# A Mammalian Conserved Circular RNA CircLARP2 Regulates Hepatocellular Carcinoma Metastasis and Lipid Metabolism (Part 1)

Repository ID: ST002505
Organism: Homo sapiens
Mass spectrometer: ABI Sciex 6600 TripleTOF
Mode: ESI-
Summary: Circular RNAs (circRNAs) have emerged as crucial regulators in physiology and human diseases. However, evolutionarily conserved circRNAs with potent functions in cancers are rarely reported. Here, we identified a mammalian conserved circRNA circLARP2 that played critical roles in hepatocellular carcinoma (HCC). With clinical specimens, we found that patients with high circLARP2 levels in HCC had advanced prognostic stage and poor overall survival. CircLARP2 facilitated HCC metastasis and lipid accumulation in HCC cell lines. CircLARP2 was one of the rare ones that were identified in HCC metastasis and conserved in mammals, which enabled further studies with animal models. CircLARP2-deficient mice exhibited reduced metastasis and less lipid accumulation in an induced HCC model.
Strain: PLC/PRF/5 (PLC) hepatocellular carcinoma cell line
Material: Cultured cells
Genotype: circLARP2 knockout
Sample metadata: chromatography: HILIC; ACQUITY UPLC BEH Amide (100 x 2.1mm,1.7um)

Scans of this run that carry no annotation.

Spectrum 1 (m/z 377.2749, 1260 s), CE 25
104.953 (100), 112.985 (20), 157.011 (7), 172.941 (10), 174.001 (6), 217.858 (7), 217.879 (7), 236.101 (5), 240.929 (11)

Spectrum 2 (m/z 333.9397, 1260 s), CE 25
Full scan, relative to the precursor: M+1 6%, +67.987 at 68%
112.985 (4), 129.975 (100), 197.963 (3)

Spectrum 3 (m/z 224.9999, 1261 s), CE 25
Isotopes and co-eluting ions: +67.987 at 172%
89.024 (100), 112.985 (11), 113.060 (13), 123.902 (24), 141.912 (45), 157.011 (73), 163.887 (12), 164.895 (24), 167.033 (23), 192.892 (12)

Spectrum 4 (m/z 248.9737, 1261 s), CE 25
112.985 (100), 180.973 (2), 248.974 (61)

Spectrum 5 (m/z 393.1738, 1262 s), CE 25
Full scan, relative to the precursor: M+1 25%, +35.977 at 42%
102.956 (11), 104.953 (32), 112.985 (15), 121.943 (7), 188.895 (9), 189.008 (10), 215.160 (9), 215.180 (10), 301.940 (9), 325.187 (100)

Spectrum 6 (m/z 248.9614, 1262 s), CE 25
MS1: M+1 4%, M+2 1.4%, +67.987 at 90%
112.985 (100)

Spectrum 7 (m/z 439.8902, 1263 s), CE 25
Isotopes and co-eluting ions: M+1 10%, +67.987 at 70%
102.956 (7), 112.985 (16), 119.947 (25), 210.948 (7), 214.171 (15), 235.927 (100), 235.953 (11), 429.527 (7)

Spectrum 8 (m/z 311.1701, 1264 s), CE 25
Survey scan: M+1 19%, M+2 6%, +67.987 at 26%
92.927 (4), 102.956 (1), 146.961 (3), 174.956 (31), 290.863 (1), 311.170 (100)

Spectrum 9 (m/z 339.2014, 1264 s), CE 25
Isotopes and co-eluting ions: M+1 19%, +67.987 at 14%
92.927 (2), 101.858 (1), 102.956 (2), 112.984 (3), 114.861 (1), 119.946 (3), 158.928 (1), 203.937 (4), 215.241 (2), 339.201 (100)

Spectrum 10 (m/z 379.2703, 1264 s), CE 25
91.068 (4), 92.927 (11), 158.976 (6), 174.956 (100), 242.945 (10), 311.170 (62)

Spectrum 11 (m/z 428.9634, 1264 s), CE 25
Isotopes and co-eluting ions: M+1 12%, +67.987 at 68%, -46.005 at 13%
89.024 (14), 108.108 (10), 112.985 (29), 157.011 (100), 290.153 (9), 293.179 (10)

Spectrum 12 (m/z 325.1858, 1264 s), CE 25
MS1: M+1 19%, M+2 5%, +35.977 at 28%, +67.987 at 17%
102.956 (2), 104.953 (8), 112.985 (2), 119.946 (2), 121.944 (4), 129.975 (2), 144.903 (1), 189.008 (2), 265.149 (1), 325.186 (100)

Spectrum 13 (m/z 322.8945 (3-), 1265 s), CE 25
102.956 (100), 104.953 (19), 112.985 (17), 170.944 (13), 186.940 (4), 198.626 (4), 218.273 (4), 254.925 (14), 255.234 (15), 265.148 (16)

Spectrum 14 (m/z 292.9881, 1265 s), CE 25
89.024 (87), 92.927 (7), 95.077 (5), 156.896 (8), 157.012 (100), 216.261 (9), 220.148 (16), 221.155 (63), 236.106 (92), 250.944 (7)

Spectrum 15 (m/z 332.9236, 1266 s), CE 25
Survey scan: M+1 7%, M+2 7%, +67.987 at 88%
112.985 (100), 180.973 (8), 196.961 (2), 265.149 (12)

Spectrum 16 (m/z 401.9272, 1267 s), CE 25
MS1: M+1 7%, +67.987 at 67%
112.985 (8), 113.987 (4), 129.975 (100), 197.963 (9), 301.948 (2), 358.092 (2)

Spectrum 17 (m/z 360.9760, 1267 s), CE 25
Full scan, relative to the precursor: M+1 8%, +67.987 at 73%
89.024 (24), 100.096 (4), 112.985 (17), 157.011 (100), 170.111 (5), 215.167 (5), 221.155 (12), 224.999 (7), 236.106 (30), 293.178 (22)

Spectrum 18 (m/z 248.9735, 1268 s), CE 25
112.985 (100), 248.974 (39)

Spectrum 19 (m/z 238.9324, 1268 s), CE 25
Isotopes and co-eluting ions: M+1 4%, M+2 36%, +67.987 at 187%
102.956 (100), 112.985 (10), 170.944 (2), 206.943 (2)

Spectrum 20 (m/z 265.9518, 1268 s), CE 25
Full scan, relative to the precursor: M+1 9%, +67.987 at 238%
112.985 (3), 129.975 (100), 168.820 (3), 219.846 (29), 246.989 (4)

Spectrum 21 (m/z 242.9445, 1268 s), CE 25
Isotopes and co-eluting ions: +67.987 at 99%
122.894 (3), 146.961 (24), 174.956 (100)

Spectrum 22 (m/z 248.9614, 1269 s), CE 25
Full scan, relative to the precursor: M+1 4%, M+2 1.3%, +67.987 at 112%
112.985 (100)

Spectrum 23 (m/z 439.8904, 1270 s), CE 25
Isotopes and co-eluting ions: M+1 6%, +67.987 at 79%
103.920 (5), 112.985 (20), 145.930 (5), 235.927 (100)

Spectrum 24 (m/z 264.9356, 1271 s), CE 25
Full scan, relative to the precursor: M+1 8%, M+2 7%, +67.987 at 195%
96.959 (3), 112.985 (100), 180.972 (3)

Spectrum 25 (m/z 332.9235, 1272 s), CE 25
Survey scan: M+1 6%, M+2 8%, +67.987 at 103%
112.985 (100), 180.973 (8), 265.150 (3)

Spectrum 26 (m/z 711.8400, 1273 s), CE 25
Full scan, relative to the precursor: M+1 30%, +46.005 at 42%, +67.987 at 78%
77.081 (5), 112.985 (100), 180.973 (38), 235.927 (34), 248.961 (63), 303.925 (10), 316.949 (18), 371.911 (8)

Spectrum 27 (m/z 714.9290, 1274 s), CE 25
102.956 (65), 112.985 (79), 170.944 (29), 180.973 (23), 238.932 (100), 248.961 (50), 290.949 (22), 306.920 (72), 316.947 (18), 374.907 (19)

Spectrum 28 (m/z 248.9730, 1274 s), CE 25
112.985 (100), 248.974 (27)

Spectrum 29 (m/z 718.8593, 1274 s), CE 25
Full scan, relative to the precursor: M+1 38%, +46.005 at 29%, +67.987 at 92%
112.985 (24), 129.975 (5), 174.956 (52), 180.973 (7), 226.965 (7), 242.944 (100), 242.972 (6), 248.960 (8), 310.932 (48), 378.920 (26)

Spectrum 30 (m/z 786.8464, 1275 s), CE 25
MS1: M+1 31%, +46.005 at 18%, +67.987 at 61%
112.985 (32), 129.975 (7), 174.956 (51), 180.973 (8), 242.944 (100), 248.961 (7), 310.932 (49), 378.920 (41), 419.952 (7), 446.908 (11)

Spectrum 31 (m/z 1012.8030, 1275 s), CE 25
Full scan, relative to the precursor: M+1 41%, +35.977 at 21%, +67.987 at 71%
102.956 (10), 112.985 (100), 153.968 (8), 180.973 (35), 248.962 (98), 316.949 (82), 317.739 (8), 384.937 (35), 452.926 (28), 520.917 (15)

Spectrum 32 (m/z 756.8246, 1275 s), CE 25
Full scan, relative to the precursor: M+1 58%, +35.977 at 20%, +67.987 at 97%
102.956 (11), 112.985 (100), 180.973 (34), 212.933 (11), 248.961 (71), 280.921 (30), 290.951 (12), 316.948 (37), 348.908 (18), 416.897 (21)

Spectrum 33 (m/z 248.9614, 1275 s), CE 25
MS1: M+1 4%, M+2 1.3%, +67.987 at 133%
112.985 (100)

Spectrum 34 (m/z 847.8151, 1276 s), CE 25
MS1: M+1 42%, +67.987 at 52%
88.984 (6), 102.956 (7), 112.985 (100), 129.975 (7), 155.027 (6), 180.973 (34), 248.961 (79), 316.949 (36), 318.885 (7), 384.930 (9)

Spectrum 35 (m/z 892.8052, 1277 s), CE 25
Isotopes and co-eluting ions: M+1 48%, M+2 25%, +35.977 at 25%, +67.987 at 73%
112.985 (100), 180.973 (22), 248.961 (73), 280.920 (23), 290.950 (17), 316.948 (49), 348.909 (21), 384.936 (27), 416.897 (35), 484.885 (17)

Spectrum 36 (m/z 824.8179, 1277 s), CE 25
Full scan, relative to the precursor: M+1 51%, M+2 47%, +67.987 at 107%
112.985 (100), 180.972 (31), 248.961 (71), 280.921 (27), 290.949 (20), 316.949 (42), 348.909 (24), 384.937 (18), 416.895 (47), 484.887 (16)

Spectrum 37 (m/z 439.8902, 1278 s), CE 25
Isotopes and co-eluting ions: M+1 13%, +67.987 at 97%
103.920 (7), 112.985 (18), 134.833 (3), 145.931 (7), 180.971 (3), 213.808 (7), 235.927 (100)

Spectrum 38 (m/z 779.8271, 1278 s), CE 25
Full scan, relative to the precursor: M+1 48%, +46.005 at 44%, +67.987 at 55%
112.985 (100), 180.149 (6), 180.973 (26), 235.927 (17), 248.961 (64), 303.926 (7), 316.950 (28), 371.920 (6), 383.769 (6), 475.881 (8)

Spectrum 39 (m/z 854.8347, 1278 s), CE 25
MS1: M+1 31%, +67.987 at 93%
102.956 (6), 112.985 (39), 174.956 (37), 180.973 (9), 226.965 (8), 242.944 (100), 248.961 (7), 310.932 (58), 378.920 (51), 446.910 (10)

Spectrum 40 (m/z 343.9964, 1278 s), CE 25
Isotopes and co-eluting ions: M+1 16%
103.919 (14), 104.927 (9), 158.962 (6), 227.985 (10), 245.995 (6), 256.017 (24), 300.006 (85), 300.045 (3), 311.117 (4), 343.996 (100)

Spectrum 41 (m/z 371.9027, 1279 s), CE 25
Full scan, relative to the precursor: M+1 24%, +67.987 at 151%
103.919 (19), 128.144 (6), 136.151 (6), 146.053 (6), 235.926 (100), 301.948 (7)

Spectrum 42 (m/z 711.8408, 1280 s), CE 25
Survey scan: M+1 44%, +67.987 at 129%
102.956 (8), 112.985 (100), 180.973 (32), 235.927 (29), 248.962 (57), 301.905 (11), 303.926 (14), 316.949 (11), 371.909 (9), 439.998 (7)

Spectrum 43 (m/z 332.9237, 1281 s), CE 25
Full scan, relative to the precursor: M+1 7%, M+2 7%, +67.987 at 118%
112.985 (100), 180.973 (8), 265.150 (3)

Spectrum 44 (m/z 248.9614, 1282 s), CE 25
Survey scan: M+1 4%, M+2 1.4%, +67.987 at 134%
112.985 (100)

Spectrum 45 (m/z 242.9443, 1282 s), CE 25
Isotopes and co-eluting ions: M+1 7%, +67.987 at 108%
146.961 (27), 174.956 (100)

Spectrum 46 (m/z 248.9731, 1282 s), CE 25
112.985 (100), 180.973 (2), 248.974 (32)

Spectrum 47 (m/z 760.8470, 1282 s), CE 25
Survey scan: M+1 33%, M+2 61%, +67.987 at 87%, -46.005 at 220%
102.956 (14), 112.985 (56), 174.957 (13), 214.929 (16), 216.944 (30), 248.961 (13), 268.955 (11), 284.932 (100), 352.920 (80), 420.909 (27)

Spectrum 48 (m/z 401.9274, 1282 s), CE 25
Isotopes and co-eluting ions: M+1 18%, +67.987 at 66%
112.985 (19), 113.988 (7), 129.975 (100), 197.963 (8), 277.905 (4), 305.900 (5), 335.660 (3)

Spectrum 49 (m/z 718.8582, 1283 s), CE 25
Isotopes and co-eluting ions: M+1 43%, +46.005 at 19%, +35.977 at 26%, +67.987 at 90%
112.985 (20), 174.956 (54), 226.966 (6), 242.944 (100), 248.961 (5), 294.956 (4), 310.932 (44), 378.921 (30), 446.911 (4), 532.282 (4)

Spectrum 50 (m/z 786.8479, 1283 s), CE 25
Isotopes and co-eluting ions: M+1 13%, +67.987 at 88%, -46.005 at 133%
112.985 (32), 158.978 (7), 174.956 (53), 180.974 (7), 213.859 (9), 226.964 (9), 242.944 (100), 310.932 (53), 378.921 (39), 446.908 (11)

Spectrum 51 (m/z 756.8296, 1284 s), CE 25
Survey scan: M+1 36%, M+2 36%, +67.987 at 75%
112.985 (100), 180.973 (25), 216.136 (13), 248.962 (66), 280.922 (41), 290.950 (25), 316.950 (24), 348.909 (36), 416.896 (65), 484.883 (17)

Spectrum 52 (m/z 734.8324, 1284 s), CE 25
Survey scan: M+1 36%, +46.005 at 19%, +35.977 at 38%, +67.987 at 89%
102.956 (13), 112.985 (68), 174.956 (63), 242.944 (100), 258.933 (23), 301.948 (17), 310.933 (54), 326.921 (41), 378.921 (29), 394.910 (27)

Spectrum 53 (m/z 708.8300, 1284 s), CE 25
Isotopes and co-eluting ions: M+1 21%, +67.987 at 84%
112.985 (100), 164.927 (28), 174.956 (34), 216.944 (33), 232.916 (38), 242.944 (64), 284.932 (96), 300.905 (53), 352.921 (67), 368.891 (42)

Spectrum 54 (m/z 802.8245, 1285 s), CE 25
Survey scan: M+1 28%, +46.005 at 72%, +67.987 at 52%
112.985 (70), 174.956 (43), 217.872 (14), 242.944 (100), 248.961 (16), 310.932 (62), 326.919 (39), 378.920 (40), 394.905 (33), 462.894 (13)

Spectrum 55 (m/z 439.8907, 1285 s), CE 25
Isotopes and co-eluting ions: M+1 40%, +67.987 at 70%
112.985 (21), 145.930 (5), 223.952 (5), 235.926 (100), 243.178 (5), 244.734 (5)

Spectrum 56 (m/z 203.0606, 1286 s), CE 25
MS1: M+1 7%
114.938 (7), 115.920 (3), 118.966 (10), 156.999 (4), 158.998 (4), 160.893 (5), 161.013 (100), 175.066 (2), 201.045 (3), 203.060 (29)

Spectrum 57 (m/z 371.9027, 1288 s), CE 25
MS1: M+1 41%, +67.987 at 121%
103.920 (27), 113.029 (10), 145.931 (17), 213.796 (17), 213.817 (21), 235.926 (100), 301.903 (20)

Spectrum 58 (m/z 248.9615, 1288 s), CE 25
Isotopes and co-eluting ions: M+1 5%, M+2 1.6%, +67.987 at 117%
112.985 (100), 180.912 (5)

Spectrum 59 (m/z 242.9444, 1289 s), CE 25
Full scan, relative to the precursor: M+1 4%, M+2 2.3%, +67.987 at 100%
146.961 (24), 174.956 (100)

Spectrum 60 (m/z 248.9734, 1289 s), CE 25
112.985 (100), 180.912 (7), 248.974 (41)

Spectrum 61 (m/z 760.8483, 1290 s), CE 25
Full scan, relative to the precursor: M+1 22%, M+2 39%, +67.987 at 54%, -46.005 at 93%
102.956 (11), 112.985 (68), 174.956 (18), 216.944 (25), 284.932 (100), 352.921 (81), 416.983 (11), 420.848 (16), 420.911 (28), 720.266 (10)

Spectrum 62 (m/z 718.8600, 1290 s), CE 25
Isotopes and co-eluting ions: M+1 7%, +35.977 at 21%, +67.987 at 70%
112.985 (30), 174.956 (57), 226.965 (8), 242.944 (100), 301.909 (5), 310.933 (50), 352.712 (4), 378.866 (9), 378.920 (26), 472.143 (5)

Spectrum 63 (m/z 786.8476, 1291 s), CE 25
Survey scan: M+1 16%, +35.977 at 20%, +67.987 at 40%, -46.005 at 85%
102.956 (10), 103.917 (9), 112.985 (47), 158.977 (11), 174.955 (54), 242.944 (100), 304.912 (9), 310.932 (67), 378.919 (36), 446.911 (16)

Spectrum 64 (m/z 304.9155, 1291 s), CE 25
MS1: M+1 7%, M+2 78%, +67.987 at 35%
146.961 (17), 174.956 (100), 304.915 (4)

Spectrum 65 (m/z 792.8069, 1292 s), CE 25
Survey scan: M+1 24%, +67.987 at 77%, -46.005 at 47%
112.985 (100), 180.973 (26), 248.961 (76), 300.905 (16), 316.888 (14), 316.949 (54), 384.877 (30), 384.934 (19), 452.863 (25), 520.857 (20)

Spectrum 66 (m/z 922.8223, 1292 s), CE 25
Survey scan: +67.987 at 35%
102.956 (27), 112.985 (100), 166.159 (25), 174.956 (24), 217.876 (22), 242.945 (57), 310.932 (45), 378.865 (28), 378.922 (65), 557.803 (27)

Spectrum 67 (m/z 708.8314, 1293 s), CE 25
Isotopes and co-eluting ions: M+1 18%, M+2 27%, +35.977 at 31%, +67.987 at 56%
112.985 (100), 174.957 (65), 216.944 (32), 232.915 (36), 242.945 (45), 284.931 (94), 300.905 (65), 352.921 (84), 368.899 (55), 436.891 (26)

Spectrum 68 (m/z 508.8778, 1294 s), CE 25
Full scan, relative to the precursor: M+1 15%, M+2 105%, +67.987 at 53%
110.145 (3), 112.985 (8), 164.140 (3), 174.956 (44), 219.113 (3), 288.939 (5), 292.210 (2), 301.903 (5), 304.915 (100), 372.999 (3)

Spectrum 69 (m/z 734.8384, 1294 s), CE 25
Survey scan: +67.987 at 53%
112.985 (87), 174.956 (61), 214.823 (34), 242.943 (100), 258.933 (28), 310.932 (40), 326.919 (64), 378.923 (29), 394.846 (27), 394.907 (61)

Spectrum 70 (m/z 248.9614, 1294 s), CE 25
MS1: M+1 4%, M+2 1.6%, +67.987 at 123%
112.985 (100), 180.912 (19)

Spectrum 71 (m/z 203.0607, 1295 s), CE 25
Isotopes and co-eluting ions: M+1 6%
114.938 (5), 115.921 (2), 118.966 (9), 156.999 (8), 158.998 (6), 160.893 (3), 161.013 (100), 203.060 (25)

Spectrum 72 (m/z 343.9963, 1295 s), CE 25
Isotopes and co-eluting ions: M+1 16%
103.920 (10), 187.109 (5), 227.985 (6), 256.016 (22), 300.006 (76), 328.175 (5), 343.997 (100)

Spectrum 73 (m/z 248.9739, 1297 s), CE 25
112.985 (100), 180.912 (28), 180.973 (2), 198.923 (2), 248.974 (51)

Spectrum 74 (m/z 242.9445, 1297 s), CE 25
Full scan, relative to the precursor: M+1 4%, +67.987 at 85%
146.961 (26), 174.956 (100)

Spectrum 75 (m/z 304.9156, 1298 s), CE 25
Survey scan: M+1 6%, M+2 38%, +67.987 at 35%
146.961 (16), 174.956 (100), 304.915 (3)

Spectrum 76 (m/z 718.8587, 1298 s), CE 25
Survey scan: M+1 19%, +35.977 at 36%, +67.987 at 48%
102.956 (15), 112.985 (46), 129.976 (11), 174.956 (69), 242.944 (100), 310.873 (11), 310.932 (38), 378.862 (24), 378.923 (23), 446.849 (28)

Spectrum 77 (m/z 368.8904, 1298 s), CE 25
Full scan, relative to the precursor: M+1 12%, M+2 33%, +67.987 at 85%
88.063 (3), 164.927 (100), 174.956 (40), 216.943 (4), 232.920 (50), 300.844 (7), 300.911 (7)

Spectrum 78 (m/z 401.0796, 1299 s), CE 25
112.985 (100), 180.973 (19), 248.901 (27), 248.961 (9), 264.875 (7), 264.937 (15), 313.099 (18), 331.111 (33), 333.003 (12), 357.089 (24)

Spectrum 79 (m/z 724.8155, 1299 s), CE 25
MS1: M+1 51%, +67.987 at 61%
102.956 (14), 112.985 (100), 180.973 (38), 248.962 (45), 285.915 (11), 316.889 (68), 316.951 (29), 384.878 (70), 452.803 (15), 452.867 (42)

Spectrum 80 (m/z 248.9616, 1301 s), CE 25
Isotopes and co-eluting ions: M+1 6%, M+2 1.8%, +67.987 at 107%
112.985 (100), 180.912 (44), 180.972 (2), 198.923 (3)

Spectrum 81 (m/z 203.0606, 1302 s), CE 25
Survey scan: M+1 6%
114.938 (4), 115.920 (3), 118.965 (9), 146.962 (2), 156.999 (11), 158.998 (3), 160.893 (2), 161.013 (100), 201.045 (2), 203.060 (24)

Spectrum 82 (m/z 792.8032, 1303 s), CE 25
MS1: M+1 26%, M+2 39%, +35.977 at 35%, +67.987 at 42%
112.985 (100), 152.001 (21), 217.881 (25), 248.961 (38), 316.889 (40), 384.876 (77), 452.866 (67)

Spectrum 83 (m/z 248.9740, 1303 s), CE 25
112.985 (100), 180.912 (54), 180.971 (2), 198.923 (5), 248.974 (64)

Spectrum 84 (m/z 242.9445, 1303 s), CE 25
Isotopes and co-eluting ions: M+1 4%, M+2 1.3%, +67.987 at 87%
146.961 (26), 174.956 (100)

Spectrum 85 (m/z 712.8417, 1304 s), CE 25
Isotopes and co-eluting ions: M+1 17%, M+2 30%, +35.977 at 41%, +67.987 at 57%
102.956 (8), 112.985 (33), 174.956 (12), 213.864 (23), 288.938 (11), 304.915 (100), 372.907 (20), 424.435 (7), 440.833 (14), 508.827 (11)

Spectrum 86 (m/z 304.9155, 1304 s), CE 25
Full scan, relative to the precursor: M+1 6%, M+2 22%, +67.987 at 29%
146.961 (15), 174.956 (100), 304.915 (3)

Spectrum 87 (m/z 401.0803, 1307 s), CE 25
112.985 (100), 174.956 (10), 180.973 (15), 248.901 (51), 264.939 (29), 307.023 (10), 313.102 (28), 331.110 (63), 333.004 (16), 357.090 (48)

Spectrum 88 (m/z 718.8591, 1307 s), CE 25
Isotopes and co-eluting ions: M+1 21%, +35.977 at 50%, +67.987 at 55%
102.956 (21), 112.985 (51), 174.955 (74), 242.945 (100), 310.873 (23), 310.934 (35), 378.861 (55), 378.918 (28), 446.851 (56), 467.569 (14)

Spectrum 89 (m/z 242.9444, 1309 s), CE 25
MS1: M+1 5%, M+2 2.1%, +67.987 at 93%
146.961 (27), 174.956 (100)

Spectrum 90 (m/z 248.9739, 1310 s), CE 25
112.985 (92), 152.917 (2), 180.912 (79), 180.972 (2), 198.923 (7), 220.905 (3), 248.974 (100)

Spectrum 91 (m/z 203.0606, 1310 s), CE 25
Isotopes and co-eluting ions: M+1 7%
114.938 (6), 118.966 (11), 146.961 (3), 156.999 (8), 158.998 (5), 161.013 (100), 201.045 (3), 203.061 (28)

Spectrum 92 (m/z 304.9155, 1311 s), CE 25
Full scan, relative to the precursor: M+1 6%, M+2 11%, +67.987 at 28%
146.961 (16), 174.956 (100), 304.916 (3)

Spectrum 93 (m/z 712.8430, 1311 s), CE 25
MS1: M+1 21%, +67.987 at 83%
112.985 (26), 174.956 (16), 190.223 (7), 214.039 (20), 288.938 (10), 304.915 (100), 372.907 (21), 440.831 (21), 440.894 (11), 508.820 (14)

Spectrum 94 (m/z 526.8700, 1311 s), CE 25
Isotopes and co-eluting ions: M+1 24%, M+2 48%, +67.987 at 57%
102.956 (13), 149.844 (13), 174.956 (38), 254.917 (100), 301.906 (17), 322.847 (58), 322.906 (79), 390.833 (51), 419.034 (13), 462.876 (13)

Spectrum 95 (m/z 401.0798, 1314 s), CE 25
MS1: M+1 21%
112.985 (99), 180.913 (16), 248.900 (68), 264.878 (26), 264.939 (33), 307.024 (18), 313.099 (47), 331.111 (100), 333.005 (32), 357.091 (68)

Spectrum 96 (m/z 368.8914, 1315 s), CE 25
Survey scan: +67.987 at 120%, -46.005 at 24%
95.060 (4), 148.957 (6), 164.927 (100), 164.952 (4), 174.956 (42), 215.054 (10), 232.921 (54), 242.944 (5), 300.846 (17), 300.913 (6)

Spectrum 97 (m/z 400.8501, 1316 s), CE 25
112.985 (100), 180.973 (15), 248.901 (82), 264.876 (19), 264.938 (35), 307.022 (16), 313.099 (43), 331.111 (84), 333.003 (20), 357.088 (84)

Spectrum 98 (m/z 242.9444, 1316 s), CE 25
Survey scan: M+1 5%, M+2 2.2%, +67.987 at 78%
146.961 (25), 174.956 (100)

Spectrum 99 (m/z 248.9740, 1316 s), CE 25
112.985 (91), 152.917 (4), 180.912 (100), 198.923 (8), 220.905 (3), 248.974 (97)

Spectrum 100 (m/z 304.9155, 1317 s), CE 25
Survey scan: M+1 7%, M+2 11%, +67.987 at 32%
146.961 (17), 174.956 (100), 304.915 (4)

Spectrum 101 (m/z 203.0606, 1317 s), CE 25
114.938 (5), 118.966 (11), 146.961 (3), 156.999 (8), 158.997 (4), 161.013 (100), 175.065 (3), 203.060 (25)

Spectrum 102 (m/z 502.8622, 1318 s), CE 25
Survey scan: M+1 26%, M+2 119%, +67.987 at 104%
174.956 (46), 214.971 (10), 277.788 (5), 304.915 (100), 366.900 (5), 377.001 (5), 417.368 (6), 434.874 (13)

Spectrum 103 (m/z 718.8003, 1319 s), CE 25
112.985 (92), 174.956 (81), 242.945 (71), 304.915 (37), 310.870 (39), 310.935 (51), 378.860 (83), 378.916 (37), 446.849 (100), 514.840 (29)

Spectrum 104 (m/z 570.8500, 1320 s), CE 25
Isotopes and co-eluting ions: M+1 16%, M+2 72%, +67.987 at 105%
102.974 (5), 112.985 (7), 174.956 (36), 200.016 (5), 214.202 (11), 262.157 (5), 304.916 (100), 310.874 (6), 366.896 (12), 434.878 (29)

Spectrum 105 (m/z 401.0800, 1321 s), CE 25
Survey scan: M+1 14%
112.985 (90), 180.974 (21), 248.901 (85), 264.876 (30), 264.937 (43), 307.025 (21), 313.098 (53), 331.109 (100), 333.003 (32), 357.088 (79)

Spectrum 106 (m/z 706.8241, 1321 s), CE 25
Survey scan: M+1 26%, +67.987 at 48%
112.985 (64), 174.956 (27), 304.915 (100), 358.307 (14), 434.875 (98), 440.822 (15), 443.897 (12), 570.798 (13), 588.779 (12), 591.189 (12)

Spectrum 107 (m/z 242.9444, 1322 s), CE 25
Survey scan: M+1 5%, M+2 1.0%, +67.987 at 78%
146.961 (26), 174.956 (100)

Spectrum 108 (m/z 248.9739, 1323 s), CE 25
112.985 (81), 152.917 (3), 180.912 (100), 180.973 (2), 198.923 (9), 220.905 (3), 248.974 (82)

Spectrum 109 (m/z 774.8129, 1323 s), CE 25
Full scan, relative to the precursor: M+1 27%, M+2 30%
102.956 (22), 112.985 (48), 174.956 (20), 216.056 (20), 304.916 (78), 312.921 (18), 434.874 (100), 570.794 (26), 610.777 (20), 666.984 (19)

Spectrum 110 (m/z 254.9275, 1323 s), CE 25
186.929 (100)

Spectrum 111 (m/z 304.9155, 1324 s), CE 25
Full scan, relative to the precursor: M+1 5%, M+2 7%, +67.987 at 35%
146.961 (17), 174.956 (100), 304.915 (3)

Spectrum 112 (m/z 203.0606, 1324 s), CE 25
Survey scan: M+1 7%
114.938 (5), 118.966 (10), 146.961 (2), 156.999 (7), 158.997 (5), 161.013 (100), 175.065 (3), 201.044 (2), 203.060 (26)

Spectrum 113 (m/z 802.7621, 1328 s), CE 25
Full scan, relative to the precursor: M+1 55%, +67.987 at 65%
112.985 (100), 170.102 (41), 209.857 (37), 217.890 (38), 281.252 (39), 285.177 (33), 317.033 (34), 530.812 (44)

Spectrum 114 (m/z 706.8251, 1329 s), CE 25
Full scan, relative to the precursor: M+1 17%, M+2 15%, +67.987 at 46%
102.956 (11), 106.912 (8), 112.985 (30), 174.957 (24), 304.915 (100), 434.874 (91), 570.795 (13)

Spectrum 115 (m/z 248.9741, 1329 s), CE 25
112.985 (82), 152.917 (3), 180.912 (100), 180.973 (3), 198.923 (8), 220.906 (2), 248.974 (86)

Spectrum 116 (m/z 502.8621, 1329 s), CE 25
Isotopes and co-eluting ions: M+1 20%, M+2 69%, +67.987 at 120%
174.956 (43), 213.884 (10), 304.915 (100), 366.900 (6), 434.873 (14), 494.169 (3)

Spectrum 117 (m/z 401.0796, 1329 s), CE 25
112.985 (83), 174.956 (22), 216.231 (18), 248.900 (74), 264.875 (23), 264.938 (49), 313.100 (41), 331.110 (100), 333.005 (27), 357.090 (67)

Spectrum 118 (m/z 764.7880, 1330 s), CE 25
102.956 (34), 112.985 (100), 288.939 (31), 304.918 (27), 408.876 (46), 424.853 (54), 492.840 (31), 579.217 (29), 685.767 (28), 703.676 (28)
